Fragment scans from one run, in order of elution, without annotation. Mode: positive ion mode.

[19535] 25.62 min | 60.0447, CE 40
[60.0447,100]
[60.0558,39]
[60.0811,25]

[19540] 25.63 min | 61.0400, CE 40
[61.0400,100]
[56.4498,1]

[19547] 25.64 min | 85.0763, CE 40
[68.0247,100]
[85.0768,61]

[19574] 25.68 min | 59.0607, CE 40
[59.0607,100]
[59.0495,20]

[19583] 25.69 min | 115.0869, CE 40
[115.0868,100]
[98.0602,98]
[72.0809,50]
[55.0546,20]
[70.0653,10]
[69.0702,10]

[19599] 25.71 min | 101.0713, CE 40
[59.0609,100]
[55.0547,58]
[82.6251,37]
[55.1797,28]

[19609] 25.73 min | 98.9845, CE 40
[98.9845,100]
[55.0182,4]
[80.9739,4]

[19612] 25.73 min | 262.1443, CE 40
[262.1465,100]
[91.0546,29]
[216.1387,15]
[244.1337,12]
[184.0976,8]
[187.1115,8]
[145.1019,7]
[128.1459,7]
[131.0854,7]
[88.0398,6]
[234.1489,6]
[142.1285,6]

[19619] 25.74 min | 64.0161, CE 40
[58.5562,100]
[57.3995,78]

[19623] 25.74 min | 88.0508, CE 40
[70.0654,100]
[88.0512,4]
[68.0499,3]
[81.0343,3]
[69.0564,2]
[60.0447,2]

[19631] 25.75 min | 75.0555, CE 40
[58.0291,100]
[75.0555,71]
[53.3841,5]

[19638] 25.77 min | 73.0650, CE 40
[73.0650,100]
[55.0546,5]

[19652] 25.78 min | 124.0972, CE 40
[83.0605,100]
[53.9450,45]
[66.0278,44]

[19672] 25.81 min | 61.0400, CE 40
[61.0399,100]
[53.6382,1]

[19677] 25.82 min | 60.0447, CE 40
[60.0447,100]
[52.1527,4]

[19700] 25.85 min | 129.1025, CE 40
[90.1540,100]
[63.8412,98]
[65.8307,86]
[61.2248,78]

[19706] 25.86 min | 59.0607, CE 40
[59.0607,100]
[59.0496,20]

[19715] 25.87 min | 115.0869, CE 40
[98.0603,100]
[115.0869,94]
[72.0809,43]
[80.0580,8]
[55.0545,7]

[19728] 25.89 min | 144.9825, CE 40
[121.9663,100]
[57.0823,14]

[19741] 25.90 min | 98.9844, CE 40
[98.9844,100]
[55.0183,4]
[82.0291,4]
[81.0449,3]

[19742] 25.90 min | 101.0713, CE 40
[59.0608,100]
[55.0546,67]
[101.0715,56]
[85.9351,33]

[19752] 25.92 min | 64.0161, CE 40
[53.5995,100]
[50.9373,97]
[53.4302,81]

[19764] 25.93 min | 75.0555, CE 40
[58.0291,100]
[75.0555,51]
[71.7025,6]
[59.4571,5]
[51.2297,5]

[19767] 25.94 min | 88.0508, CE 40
[70.0653,100]
[88.0507,4]
[61.0923,2]

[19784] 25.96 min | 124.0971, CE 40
[83.0606,100]
[91.0461,49]

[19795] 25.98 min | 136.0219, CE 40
[136.0219,100]
[109.0108,6]

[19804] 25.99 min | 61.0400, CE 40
[61.0400,100]
[54.0940,1]

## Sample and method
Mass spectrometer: Thermo Q Exactive HF-X Orbitrap
Study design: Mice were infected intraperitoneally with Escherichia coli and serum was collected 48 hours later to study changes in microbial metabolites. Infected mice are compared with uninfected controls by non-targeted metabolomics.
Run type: pooled QC
Method: positive ion data-dependent MS/MS
Sample: chromatography: HILIC; SeQuant ZIC- pHILIC (150 x 2.1mm,5um); material: Blood (serum)
Project: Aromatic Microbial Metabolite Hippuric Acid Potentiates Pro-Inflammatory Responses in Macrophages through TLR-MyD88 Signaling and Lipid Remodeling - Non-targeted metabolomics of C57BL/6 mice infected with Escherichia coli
